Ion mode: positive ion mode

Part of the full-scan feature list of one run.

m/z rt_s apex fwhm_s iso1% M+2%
130.053 100 1.5e2 16 - -
211.969 100 1.0e2 6 - -
228.974 100 9.3e1 7 - -
326.972 100 5.7e1 6 - -
307.081 100 4.5e1 5 - -
228.012 100 4.4e1 8 - -
229.981 100 3.8e1 6 - -
229.977 102 3.7e1 8 - -
145.941 102 3.7e1 3 - -
128.953 105 5.7e1 5 - -
186.964 105 3.9e1 7 - -
130.972 106 5.5e1 21 - -
128.957 107 5.2e1 11 - -
186.961 108 4.5e1 7 - -
190.077 108 4.3e1 6 - -
322.109 110 5.9e1 6 - -
309.035 110 4.5e1 4 - -
322.113 111 4.4e1 5 - -
470.109 111 4.2e1 3 - -
482.105 111 5.0e1 6 - -
298.573 112 5.2e1 4 - -
101.024 112 3.9e1 4 - -
409.092 112 3.6e1 4 - -
355.079 113 1.2e2 3 15 -
538.125 113 7.5e1 3 - -
275.568 113 5.3e1 4 - -
666.066 113 5.1e1 4 62 22
485.116 113 4.9e1 3 - -
101.028 113 4.8e1 4 - -
308.582 113 4.0e1 5 - -
136.080 113 6.8e1 4 - -
241.158 113 4.6e1 16 - -
165.061 114 1.2e2 4 - -
364.124 114 3.8e1 4 - -
372.119 118 1.6e2 4 - -
505.992 118 8.7e1 4 - -
425.028 118 7.8e1 4 - -
160.082 119 6.1e1 3 - -
473.214 120 1.6e2 3 17 -
138.096 120 7.2e1 3 - -
143.043 121 3.9e1 5 - -
147.052 122 1.2e2 3 - -
392.117 123 6.7e1 4 - -
102.131 125 8.3e1 4 - -
307.088 125 4.6e1 6 - -
114.059 125 4.1e1 7 - -
345.134 126 1.7e2 2 - -
342.145 130 1.1e2 3 - -
124.043 131 1.1e2 3 - -
306.045 131 6.7e1 2 - -
291.089 131 5.5e1 3 - -
307.088 134 4.2e1 4 - -
130.012 139 4.4e1 18 - -
224.085 141 6.1e1 3 - -
128.956 143 7.9e1 20 - -
209.049 143 1.6e2 3 - -
180.069 143 1.1e2 3 - -
227.080 143 9.5e1 3 - -
358.002 146 7.0e1 2 - -
130.014 146 4.1e1 7 - -
125.029 146 3.9e1 4 - -
138.059 147 1.0e2 3 - -
186.962 148 6.8e1 51 - -
443.154 150 3.9e1 2 - -
311.079 151 1.0e2 3 22 -
342.009 151 9.3e1 3 - -
127.043 151 1.1e2 3 7 -
313.059 151 5.6e1 2 - -
109.030 151 4.8e1 3 - -
343.015 151 4.1e1 2 - -
454.171 153 7.6e1 2 - -
167.096 154 1.3e2 4 - -
121.089 154 8.6e1 3 - -
130.012 155 3.8e1 9 - -
394.209 155 4.1e1 4 - -
158.085 158 1.6e2 4 - -
370.001 158 1.5e2 3 - -
358.096 158 9.5e1 8 - -
155.037 158 8.6e1 2 8 -
342.115 158 6.2e1 4 - -
137.027 158 4.8e1 3 - -
686.078 158 3.8e1 3 - -
112.079 158 3.8e1 3 - -
195.129 159 5.0e1 4 - -
162.061 159 7.6e1 3 - -
178.095 160 1.4e2 3 - -
194.089 160 8.2e1 3 - -
220.123 162 1.8e2 3 - -
130.971 162 1.0e2 81 13 -
125.027 164 1.4e2 3 - -
282.987 164 5.6e1 2 - -
206.049 164 4.9e1 4 - -
102.017 165 4.3e1 72 - -
130.014 167 4.4e1 5 - -
534.026 169 1.3e2 3 - -
174.975 169 4.9e1 3 - -
355.116 171 6.0e1 4 - -
130.011 171 3.8e1 5 - -
128.956 173 7.4e1 42 - -
130.014 173 4.5e1 6 - -
